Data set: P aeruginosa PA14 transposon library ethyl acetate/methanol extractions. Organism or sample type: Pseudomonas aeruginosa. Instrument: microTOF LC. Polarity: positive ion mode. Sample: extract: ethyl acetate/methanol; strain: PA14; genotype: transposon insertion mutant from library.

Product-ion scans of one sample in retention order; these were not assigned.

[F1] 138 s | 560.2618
(70.066 3)  (86.094 1)  (120.084 6)  (121.081 2)  (129.109 1)  (132.074 2)  (141.103 10)  (142.102 1)  (148.059 4)  (158.097 1)  (165.139 1)  (169.096 37)  (170.098 4)  (199.114 2)  (203.104 1)  (211.145 1)  (213.090 1)  (217.132 7)  (227.103 2)  (229.150 1)  (231.102 2)  (245.113 100)  (246.116 14)  (247.109 5)  (248.106 1)  (263.135 3)  (288.166 2)  (298.156 6)  (299.147 2)  (316.159 7)  (317.168 1)  (360.197 3)  (392.185 11)  (393.184 3)  (414.205 1)  (489.238 2)

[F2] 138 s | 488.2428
(70.064 7)  (86.094 14)  (101.110 8)  (102.051 7)  (116.067 13)  (119.043 9)  (120.080 27)  (130.049 7)  (141.101 8)  (144.023 8)  (147.081 20)  (148.074 17)  (155.082 7)  (171.072 7)  (183.146 24)  (198.135 8)  (199.105 11)  (211.146 30)  (217.130 55)  (218.137 11)  (225.123 8)  (233.131 26)  (244.129 100)  (245.124 85)  (260.077 8)  (261.119 10)  (279.129 11)  (291.155 8)  (313.106 9)  (315.179 8)  (317.049 9)  (341.175 87)  (342.186 26)  (374.682 11)  (375.156 9)  (376.168 10)

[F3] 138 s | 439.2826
(70.067 11)  (86.096 21)  (98.066 8)  (110.074 6)  (116.069 18)  (117.070 5)  (125.064 6)  (126.056 10)  (129.102 6)  (167.123 5)  (174.036 4)  (183.149 64)  (184.152 12)  (195.119 4)  (197.162 5)  (211.144 100)  (212.142 10)  (213.120 14)  (215.128 5)  (217.114 8)  (226.109 6)  (229.153 81)  (230.157 13)  (253.094 6)  (262.127 5)  (270.113 5)  (296.147 5)  (313.168 5)  (315.127 5)  (326.206 75)  (331.116 4)  (352.778 4)  (355.140 4)  (391.221 4)  (425.156 6)  (437.218 4)

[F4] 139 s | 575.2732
(70.022 10)  (70.067 10)  (84.048 10)  (86.100 14)  (106.046 9)  (110.067 9)  (120.080 29)  (126.054 13)  (155.043 11)  (178.130 17)  (201.111 17)  (211.147 21)  (217.130 100)  (223.149 12)  (225.091 12)  (226.112 26)  (230.140 13)  (234.103 16)  (244.128 23)  (245.131 25)  (247.126 10)  (251.147 17)  (302.144 12)  (313.145 14)  (323.173 16)  (326.206 26)  (327.217 13)  (331.166 23)  (338.651 10)  (378.194 10)  (428.210 75)  (429.213 22)  (454.186 11)  (456.812 12)  (486.267 18)  (488.261 10)

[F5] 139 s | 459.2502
(70.070 12)  (72.079 14)  (101.067 10)  (115.086 26)  (154.084 9)  (169.133 45)  (170.135 12)  (183.142 10)  (197.128 56)  (198.126 57)  (201.116 7)  (226.119 100)  (227.121 17)  (229.153 19)  (242.151 48)  (243.136 61)  (244.136 12)  (249.094 9)  (260.161 34)  (261.163 10)  (263.140 61)  (264.139 13)  (286.135 7)  (307.169 10)  (340.187 32)  (343.194 7)  (348.193 8)  (351.164 7)  (357.213 77)  (358.209 18)  (359.212 9)  (360.184 54)  (362.213 18)  (364.214 7)  (381.125 7)  (394.151 8)

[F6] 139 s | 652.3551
(70.064 3)  (86.094 3)  (120.075 3)  (126.049 3)  (180.109 7)  (181.095 12)  (187.078 3)  (198.117 5)  (207.099 4)  (208.108 13)  (209.089 6)  (213.124 5)  (217.117 16)  (218.117 3)  (226.119 8)  (227.127 3)  (233.122 5)  (244.125 5)  (277.175 3)  (314.170 100)  (315.169 18)  (316.157 6)  (321.196 10)  (322.175 9)  (323.188 4)  (327.128 3)  (339.199 19)  (340.199 3)  (356.665 3)  (379.695 3)  (394.265 4)  (427.248 5)  (436.246 4)  (586.740 4)  (624.731 3)  (634.349 7)

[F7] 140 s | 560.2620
(70.065 3)  (120.081 7)  (141.101 15)  (142.108 3)  (148.062 3)  (169.098 28)  (170.101 2)  (171.139 2)  (193.781 1)  (195.109 1)  (203.099 3)  (217.132 11)  (226.129 1)  (227.100 3)  (229.151 2)  (243.127 2)  (244.134 1)  (245.112 100)  (246.118 12)  (247.114 1)  (251.130 2)  (263.141 5)  (264.147 1)  (288.171 3)  (298.150 4)  (299.158 3)  (316.164 6)  (317.178 2)  (340.672 1)  (360.190 5)  (392.178 7)  (393.184 2)  (413.221 2)  (414.218 1)  (489.231 3)  (560.265 4)

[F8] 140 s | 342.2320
(70.064 6)  (86.092 12)  (110.067 5)  (121.076 8)  (131.014 8)  (132.103 4)  (138.006 5)  (152.144 5)  (168.158 6)  (178.121 6)  (182.116 4)  (183.076 7)  (183.148 9)  (184.135 8)  (187.122 6)  (206.109 5)  (210.165 6)  (211.025 4)  (211.145 11)  (213.124 7)  (222.121 4)  (229.155 100)  (230.168 10)  (231.160 7)  (244.123 7)  (251.080 5)  (254.078 5)  (266.167 5)  (270.050 6)  (275.091 7)  (288.129 7)  (292.201 5)  (298.169 4)  (300.131 9)  (306.113 7)

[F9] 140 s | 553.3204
(126.057 8)  (127.089 5)  (132.081 6)  (147.072 15)  (167.077 5)  (173.129 6)  (183.146 22)  (184.106 14)  (185.095 6)  (195.079 8)  (197.131 5)  (200.141 10)  (211.143 39)  (212.105 49)  (213.114 6)  (215.134 5)  (227.107 12)  (229.154 86)  (230.114 46)  (231.123 6)  (239.136 10)  (244.127 100)  (245.117 18)  (246.130 5)  (267.130 9)  (298.103 7)  (308.154 12)  (309.145 12)  (325.187 21)  (326.198 12)  (333.138 6)  (343.199 14)  (350.113 6)  (377.208 7)  (423.209 5)  (440.253 22)

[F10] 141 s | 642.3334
(86.096 23)  (102.054 10)  (115.085 13)  (187.061 11)  (198.120 16)  (199.126 12)  (212.114 14)  (213.155 34)  (214.119 12)  (216.083 11)  (224.092 14)  (226.116 86)  (227.114 11)  (229.152 20)  (233.138 10)  (240.093 18)  (244.127 12)  (258.115 14)  (259.102 16)  (294.137 15)  (302.078 11)  (312.151 26)  (313.162 12)  (314.166 16)  (330.154 18)  (355.163 78)  (356.170 16)  (357.170 23)  (373.171 15)  (375.183 49)  (425.161 11)  (426.226 19)  (454.231 13)  (472.234 100)  (473.243 29)  (614.672 13)

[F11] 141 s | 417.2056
(70.066 11)  (115.037 14)  (116.072 11)  (123.111 13)  (127.085 61)  (147.099 12)  (155.077 100)  (159.061 13)  (162.098 13)  (187.035 14)  (187.118 12)  (190.063 11)  (202.108 17)  (203.057 14)  (211.145 23)  (216.120 17)  (217.136 10)  (226.156 18)  (242.124 12)  (244.165 69)  (245.132 24)  (263.129 13)  (270.135 23)  (274.147 18)  (281.128 10)  (283.184 16)  (284.150 14)  (292.135 15)  (302.161 14)  (306.098 14)  (310.680 11)  (314.195 12)  (332.138 12)  (345.169 10)  (391.234 13)  (395.152 10)

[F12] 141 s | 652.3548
(70.064 10)  (180.118 11)  (181.090 17)  (182.104 9)  (183.147 16)  (191.075 9)  (199.168 8)  (203.059 9)  (207.117 10)  (208.104 8)  (209.104 16)  (211.151 9)  (212.140 8)  (213.151 9)  (217.123 60)  (218.121 21)  (242.191 8)  (244.129 54)  (251.140 12)  (276.171 16)  (302.133 10)  (314.171 100)  (315.176 35)  (316.159 12)  (322.187 36)  (339.205 25)  (360.131 8)  (392.192 8)  (406.278 10)  (439.140 9)  (544.201 9)  (547.298 8)  (629.248 8)  (630.240 13)  (634.358 22)  (635.347 11)

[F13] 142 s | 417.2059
(70.066 31)  (104.060 6)  (110.061 5)  (116.068 15)  (120.082 28)  (123.118 6)  (127.086 100)  (128.091 6)  (130.089 6)  (143.107 5)  (145.049 10)  (155.081 91)  (156.083 12)  (159.057 6)  (167.089 6)  (175.064 6)  (176.094 5)  (210.111 5)  (216.055 5)  (216.117 7)  (217.131 12)  (233.083 5)  (238.141 6)  (244.158 13)  (245.159 11)  (263.140 22)  (269.129 5)  (273.128 5)  (274.152 12)  (286.163 7)  (314.139 6)  (328.154 5)  (352.192 6)  (360.180 9)  (362.118 6)  (375.126 5)

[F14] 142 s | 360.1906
(70.067 26)  (86.094 11)  (98.063 7)  (104.054 15)  (106.046 5)  (110.101 5)  (124.039 9)  (138.021 5)  (138.089 5)  (149.077 5)  (153.096 6)  (154.171 5)  (165.090 6)  (166.090 5)  (177.077 5)  (179.067 6)  (181.099 5)  (183.153 5)  (187.105 13)  (195.078 5)  (201.106 8)  (213.121 10)  (217.133 13)  (218.140 10)  (225.181 5)  (229.154 100)  (230.158 12)  (245.126 6)  (263.147 10)  (271.130 6)  (276.085 5)  (291.119 6)  (294.197 7)  (306.147 6)  (308.157 5)  (324.171 6)

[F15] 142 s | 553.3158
(70.064 8)  (86.094 11)  (112.083 4)  (147.079 12)  (167.078 7)  (183.148 15)  (184.108 5)  (193.134 7)  (195.080 9)  (197.127 6)  (206.091 4)  (211.142 20)  (212.103 35)  (213.092 18)  (229.153 100)  (230.115 44)  (231.110 11)  (244.129 52)  (245.136 5)  (253.129 6)  (262.086 4)  (267.133 24)  (273.075 4)  (285.150 5)  (308.172 9)  (309.145 17)  (325.188 23)  (326.189 7)  (327.176 6)  (343.196 10)  (377.217 9)  (405.726 4)  (422.239 7)  (423.226 5)  (440.252 19)  (536.295 6)

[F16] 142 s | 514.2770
(70.063 6)  (84.077 2)  (142.041 2)  (155.085 2)  (159.077 5)  (167.074 2)  (169.128 1)  (183.149 7)  (184.143 2)  (187.068 12)  (197.131 2)  (211.136 1)  (213.091 2)  (214.092 2)  (215.137 2)  (229.153 100)  (230.156 16)  (231.149 3)  (238.171 2)  (239.136 2)  (241.115 2)  (245.136 1)  (254.089 2)  (255.136 2)  (258.145 3)  (276.142 1)  (284.122 4)  (286.138 2)  (302.145 2)  (328.223 3)  (340.143 2)  (415.224 1)  (436.193 1)  (449.215 1)  (461.210 1)  (480.685 2)

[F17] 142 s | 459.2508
(70.064 13)  (72.079 6)  (86.100 8)  (138.126 7)  (157.101 14)  (167.119 13)  (169.128 33)  (173.096 6)  (183.142 14)  (195.105 19)  (197.132 8)  (198.126 20)  (205.095 6)  (216.123 7)  (219.082 7)  (226.105 12)  (229.154 46)  (243.133 28)  (247.114 8)  (260.154 8)  (262.158 7)  (263.137 100)  (264.141 26)  (291.994 6)  (301.115 7)  (303.087 7)  (308.124 6)  (324.148 7)  (330.189 6)  (357.214 7)  (358.239 7)  (359.212 6)  (360.188 62)  (361.201 10)  (362.190 9)  (439.153 6)

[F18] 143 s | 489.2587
(68.052 7)  (70.064 20)  (86.098 7)  (115.051 6)  (116.071 8)  (136.074 33)  (151.084 8)  (162.098 6)  (171.056 9)  (183.147 55)  (184.158 8)  (200.096 7)  (209.103 6)  (211.144 100)  (212.147 7)  (213.083 6)  (217.129 24)  (226.124 8)  (229.120 10)  (233.126 85)  (234.127 16)  (240.103 6)  (244.121 6)  (245.118 13)  (246.134 9)  (261.123 56)  (261.239 6)  (262.122 10)  (263.136 29)  (264.061 6)  (264.135 9)  (279.135 22)  (341.184 7)  (346.118 6)  (374.214 19)  (376.187 19)

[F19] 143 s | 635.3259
(70.070 6)  (84.042 4)  (127.032 4)  (159.077 4)  (181.097 7)  (183.141 5)  (185.161 8)  (195.114 5)  (201.125 6)  (213.085 6)  (217.121 47)  (218.130 9)  (229.152 7)  (244.121 8)  (245.132 12)  (246.115 4)  (277.079 6)  (283.066 4)  (284.140 4)  (296.163 10)  (302.147 4)  (314.171 100)  (315.179 15)  (323.127 4)  (352.671 4)  (360.188 14)  (370.229 4)  (391.220 10)  (419.242 6)  (426.230 7)  (460.252 4)  (466.151 5)  (506.198 4)  (517.228 5)  (530.651 7)  (617.317 10)

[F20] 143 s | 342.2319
(70.064 5)  (71.071 5)  (84.042 6)  (86.094 22)  (100.943 4)  (140.144 6)  (161.117 4)  (171.072 4)  (174.087 4)  (178.053 4)  (183.150 10)  (184.152 6)  (192.072 7)  (197.171 6)  (211.145 8)  (221.144 6)  (223.047 3)  (229.155 100)  (230.157 12)  (231.094 4)  (232.159 5)  (259.010 6)  (284.215 4)  (293.062 5)  (293.149 5)  (299.083 5)  (312.187 6)  (314.670 4)  (317.060 4)  (318.071 4)  (320.121 4)  (322.063 5)  (324.125 6)  (325.090 7)  (336.123 4)

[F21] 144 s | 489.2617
(70.067 10)  (71.076 3)  (86.095 9)  (116.070 20)  (126.054 4)  (136.074 54)  (137.078 5)  (155.154 3)  (183.148 75)  (184.153 12)  (199.114 3)  (203.119 3)  (211.142 84)  (212.147 16)  (217.127 6)  (226.139 3)  (229.124 3)  (233.128 100)  (234.132 16)  (245.128 5)  (261.122 82)  (262.121 13)  (263.137 19)  (277.143 3)  (279.136 41)  (280.140 7)  (312.210 3)  (329.206 3)  (341.173 3)  (344.176 5)  (356.194 5)  (374.207 18)  (376.186 11)  (386.157 3)  (392.212 3)  (489.265 5)

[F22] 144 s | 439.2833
(70.064 18)  (71.071 3)  (86.096 8)  (99.063 3)  (102.093 3)  (110.074 3)  (116.070 9)  (117.070 3)  (127.125 3)  (155.151 3)  (183.147 72)  (184.147 9)  (185.176 3)  (193.134 3)  (195.109 6)  (197.152 3)  (201.143 3)  (211.142 98)  (212.146 19)  (213.122 5)  (225.160 3)  (229.155 100)  (230.159 9)  (231.161 3)  (239.116 3)  (244.169 3)  (255.165 8)  (272.160 3)  (285.129 3)  (324.227 4)  (326.208 89)  (327.214 11)  (328.201 6)  (342.137 4)  (410.181 3)  (427.227 3)

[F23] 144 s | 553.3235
(70.066 5)  (86.094 3)  (87.054 4)  (167.081 11)  (183.147 18)  (184.110 11)  (195.077 8)  (196.079 2)  (211.142 19)  (212.103 56)  (213.105 4)  (214.115 3)  (229.155 100)  (230.154 9)  (239.141 4)  (244.129 14)  (264.132 4)  (267.133 8)  (284.157 2)  (292.129 4)  (298.188 3)  (307.180 3)  (308.164 6)  (309.147 26)  (310.149 3)  (325.188 32)  (326.179 7)  (343.198 15)  (344.193 3)  (360.196 2)  (377.219 2)  (405.219 2)  (422.232 3)  (423.223 3)  (440.248 17)  (441.249 4)

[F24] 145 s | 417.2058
(70.064 8)  (95.051 4)  (116.071 21)  (117.070 6)  (120.082 23)  (127.083 33)  (155.081 100)  (156.086 12)  (163.057 5)  (164.117 5)  (178.045 5)  (180.101 5)  (183.081 4)  (184.109 6)  (199.132 5)  (200.114 5)  (203.037 5)  (205.095 4)  (207.044 5)  (211.153 7)  (217.131 10)  (230.153 5)  (245.134 7)  (248.120 6)  (266.064 5)  (268.116 6)  (270.145 5)  (274.150 7)  (300.187 4)  (302.154 19)  (340.085 4)  (353.146 6)  (373.154 5)  (381.138 5)  (393.027 6)  (403.196 6)

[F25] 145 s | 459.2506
(70.066 9)  (84.060 3)  (93.073 3)  (98.057 9)  (116.065 3)  (126.057 3)  (153.136 3)  (169.133 39)  (170.132 3)  (173.096 5)  (186.043 4)  (195.111 4)  (197.128 26)  (205.081 3)  (212.115 3)  (221.096 3)  (229.081 4)  (229.152 8)  (233.087 3)  (244.167 3)  (252.851 4)  (259.133 4)  (263.139 100)  (264.143 14)  (265.162 3)  (270.145 4)  (306.169 3)  (313.146 3)  (337.164 4)  (339.239 4)  (342.098 4)  (357.229 3)  (360.187 63)  (361.203 14)  (362.193 5)  (421.175 4)

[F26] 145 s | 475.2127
(70.064 5)  (86.094 8)  (88.039 6)  (101.071 6)  (112.083 6)  (142.057 5)  (154.060 6)  (169.094 5)  (171.073 21)  (189.028 5)  (202.130 6)  (212.147 4)  (217.134 5)  (219.074 17)  (220.080 5)  (229.154 100)  (230.159 10)  (233.129 6)  (247.100 6)  (248.110 5)  (251.096 7)  (255.147 5)  (259.154 6)  (267.104 4)  (270.145 5)  (277.146 5)  (306.125 6)  (312.086 5)  (318.686 5)  (349.077 5)  (350.138 5)  (356.115 7)  (375.114 6)  (387.022 6)  (396.268 5)  (425.187 5)

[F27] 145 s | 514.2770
(70.064 10)  (151.123 4)  (152.105 6)  (154.068 5)  (159.071 13)  (170.090 5)  (171.072 6)  (183.148 9)  (184.100 5)  (187.140 5)  (195.083 6)  (197.131 14)  (201.125 8)  (206.064 5)  (212.104 8)  (214.157 4)  (228.110 7)  (229.154 100)  (230.148 11)  (233.161 5)  (234.155 5)  (257.126 4)  (263.137 5)  (267.111 6)  (269.067 5)  (275.112 5)  (308.068 5)  (309.114 5)  (325.177 6)  (328.270 6)  (346.177 5)  (346.676 6)  (360.132 5)  (415.226 10)  (424.675 6)  (512.240 5)

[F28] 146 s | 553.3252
(70.067 5)  (86.095 4)  (125.069 2)  (167.082 5)  (183.149 20)  (184.110 8)  (195.077 8)  (211.143 15)  (212.103 43)  (213.099 5)  (229.154 100)  (230.153 18)  (231.160 2)  (239.140 6)  (244.125 2)  (245.128 2)  (247.117 2)  (264.134 3)  (267.137 7)  (281.155 2)  (284.156 3)  (292.134 2)  (307.173 4)  (308.158 4)  (309.147 17)  (310.150 5)  (325.187 21)  (326.184 9)  (343.198 12)  (344.198 2)  (377.220 2)  (422.244 4)  (423.225 3)  (440.248 18)  (441.252 6)  (536.305 3)

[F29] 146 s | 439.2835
(70.065 18)  (84.043 2)  (86.096 7)  (98.063 4)  (103.055 1)  (116.069 5)  (126.054 3)  (128.061 1)  (140.134 1)  (150.122 1)  (160.100 1)  (163.089 1)  (167.116 4)  (168.134 1)  (181.131 2)  (183.149 65)  (184.154 3)  (187.088 1)  (195.109 4)  (196.117 2)  (211.145 65)  (212.149 4)  (213.123 2)  (229.154 100)  (230.155 12)  (247.949 1)  (268.179 1)  (302.095 1)  (306.216 1)  (320.167 1)  (324.227 5)  (326.207 81)  (327.205 17)  (328.100 1)  (328.209 2)  (412.948 1)

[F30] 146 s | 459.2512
(70.065 11)  (72.079 1)  (84.083 2)  (98.058 6)  (120.078 3)  (126.054 2)  (127.053 1)  (141.140 3)  (154.076 2)  (167.121 3)  (169.133 25)  (170.137 1)  (195.112 5)  (197.129 15)  (198.119 3)  (205.104 2)  (211.146 1)  (212.231 2)  (213.121 3)  (217.115 2)  (220.112 2)  (229.153 3)  (245.187 2)  (260.102 2)  (263.138 100)  (264.142 15)  (265.146 1)  (272.160 2)  (294.177 2)  (342.173 2)  (348.186 4)  (357.207 2)  (360.191 60)  (361.197 20)  (362.195 2)  (394.697 2)

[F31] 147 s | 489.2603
(86.094 12)  (116.076 17)  (120.082 10)  (136.073 77)  (137.080 10)  (154.075 7)  (155.075 8)  (173.061 8)  (183.146 53)  (184.144 20)  (207.044 7)  (211.144 85)  (217.126 17)  (227.098 7)  (229.146 34)  (230.157 9)  (233.130 100)  (234.131 17)  (245.029 7)  (245.127 32)  (253.084 8)  (261.122 49)  (262.126 9)  (263.141 69)  (264.144 9)  (265.139 8)  (277.178 7)  (279.130 43)  (280.132 12)  (341.173 10)  (342.180 10)  (374.204 15)  (375.210 11)  (376.180 21)  (377.185 12)  (393.196 8)

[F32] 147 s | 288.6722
(70.067 13)  (83.062 7)  (86.094 7)  (93.042 12)  (95.059 13)  (96.085 8)  (107.066 5)  (108.057 6)  (110.071 88)  (111.080 7)  (112.080 6)  (116.072 17)  (117.064 9)  (120.075 7)  (136.104 5)  (146.096 7)  (161.097 10)  (165.024 6)  (166.123 6)  (172.024 7)  (178.131 100)  (179.133 16)  (190.134 6)  (206.119 6)  (207.142 6)  (212.116 8)  (215.063 7)  (223.154 87)  (224.145 6)  (234.116 6)  (235.063 6)  (242.142 9)  (251.151 33)  (252.098 7)  (252.172 12)  (271.078 8)

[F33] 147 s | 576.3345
(86.088 8)  (98.101 6)  (110.074 46)  (113.077 6)  (116.069 9)  (139.087 8)  (146.868 6)  (178.134 22)  (179.140 11)  (183.150 58)  (211.142 89)  (212.149 20)  (214.136 6)  (216.102 6)  (221.125 7)  (223.154 93)  (224.156 10)  (229.154 19)  (235.097 6)  (246.226 6)  (251.151 100)  (252.150 20)  (261.179 7)  (285.129 7)  (298.159 7)  (301.049 7)  (319.168 7)  (324.216 6)  (326.205 61)  (341.179 9)  (343.089 6)  (365.681 6)  (376.239 7)  (428.204 7)  (461.282 10)  (463.225 8)

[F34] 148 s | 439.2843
(70.064 15)  (71.071 2)  (86.096 11)  (98.060 8)  (116.073 5)  (126.053 7)  (132.107 1)  (146.058 1)  (167.144 5)  (179.075 1)  (183.148 55)  (184.149 5)  (185.146 2)  (190.055 1)  (195.114 6)  (211.143 39)  (212.145 4)  (213.130 3)  (215.137 2)  (229.154 100)  (230.155 16)  (231.161 2)  (239.126 1)  (247.125 1)  (281.086 1)  (309.191 1)  (324.225 2)  (326.209 85)  (327.213 14)  (328.213 5)

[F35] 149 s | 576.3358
(70.064 15)  (83.064 11)  (84.042 17)  (110.070 27)  (116.072 12)  (138.066 12)  (178.135 16)  (183.147 40)  (184.152 7)  (191.119 8)  (203.101 7)  (211.142 49)  (212.144 10)  (217.120 11)  (223.153 62)  (224.160 14)  (225.028 7)  (229.153 24)  (234.125 9)  (251.150 100)  (252.149 10)  (269.124 9)  (269.187 11)  (302.189 8)  (326.207 59)  (331.163 19)  (350.090 8)  (365.178 7)  (365.656 8)  (395.786 8)  (404.212 9)  (428.229 8)  (461.293 9)  (462.212 8)  (469.211 9)  (486.249 7)

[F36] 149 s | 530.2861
(70.064 17)  (84.077 7)  (120.084 12)  (127.085 14)  (128.093 8)  (151.115 5)  (155.083 46)  (156.088 6)  (175.089 5)  (183.138 5)  (198.063 7)  (217.130 17)  (226.158 5)  (229.153 100)  (230.153 19)  (240.172 11)  (243.124 5)  (245.128 11)  (252.131 6)  (258.108 5)  (259.092 6)  (275.165 5)  (284.144 8)  (286.175 25)  (296.147 6)  (301.148 6)  (317.662 6)  (318.208 5)  (337.140 5)  (337.222 10)  (349.732 6)  (352.144 6)  (376.230 9)  (383.224 12)  (384.227 5)  (399.663 6)

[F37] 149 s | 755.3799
(86.099 7)  (120.082 4)  (125.068 5)  (167.080 9)  (184.113 11)  (185.101 4)  (212.104 100)  (213.106 16)  (229.154 99)  (230.157 11)  (263.136 5)  (264.129 7)  (265.139 4)  (284.161 5)  (300.113 6)  (309.150 7)  (316.149 27)  (324.217 5)  (325.184 5)  (343.200 5)  (344.205 5)  (351.200 6)  (354.174 8)  (395.182 6)  (397.137 6)  (398.131 4)  (413.202 9)  (414.173 7)  (423.227 11)  (440.248 64)  (441.254 25)  (455.212 4)  (476.029 4)  (510.212 7)  (527.241 9)  (553.336 6)

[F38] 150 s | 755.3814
(86.093 4)  (167.081 9)  (183.148 4)  (184.107 14)  (185.106 3)  (195.074 4)  (203.070 2)  (212.102 77)  (213.108 7)  (229.153 100)  (230.158 23)  (267.129 4)  (270.129 3)  (281.160 4)  (288.153 3)  (300.119 3)  (309.143 8)  (316.149 8)  (325.188 3)  (326.179 3)  (343.197 11)  (344.191 2)  (354.166 2)  (397.148 2)  (413.205 7)  (423.223 4)  (440.249 89)  (441.249 19)  (442.255 3)  (482.212 3)  (483.232 3)  (510.212 4)  (527.246 5)  (528.239 3)  (553.320 4)  (607.266 2)

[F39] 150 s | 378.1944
(70.064 42)  (86.096 17)  (87.055 13)  (99.025 11)  (115.092 10)  (120.078 12)  (125.064 18)  (131.082 18)  (139.083 17)  (149.070 13)  (157.061 44)  (166.089 16)  (167.078 71)  (168.076 10)  (175.069 23)  (181.137 13)  (184.108 36)  (195.076 34)  (202.136 11)  (203.066 29)  (212.104 65)  (215.119 14)  (229.153 100)  (230.160 20)  (236.132 12)  (244.169 11)  (245.127 13)  (263.139 15)  (264.151 18)  (282.113 11)  (300.131 11)  (301.093 12)  (309.147 41)  (310.141 12)  (322.154 14)  (325.159 14)

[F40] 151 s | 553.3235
(86.096 5)  (136.074 6)  (177.068 5)  (183.143 14)  (184.100 5)  (187.100 5)  (195.078 11)  (200.142 7)  (201.129 7)  (211.143 37)  (212.104 36)  (213.119 8)  (229.153 100)  (230.142 8)  (244.126 12)  (245.112 5)  (246.111 6)  (263.138 6)  (266.153 8)  (267.136 11)  (268.137 5)  (292.136 6)  (297.108 7)  (309.149 23)  (310.148 14)  (325.188 11)  (326.207 34)  (327.204 10)  (340.673 7)  (343.209 9)  (375.201 5)  (405.193 5)  (423.228 7)  (440.248 29)  (521.529 6)  (522.213 5)
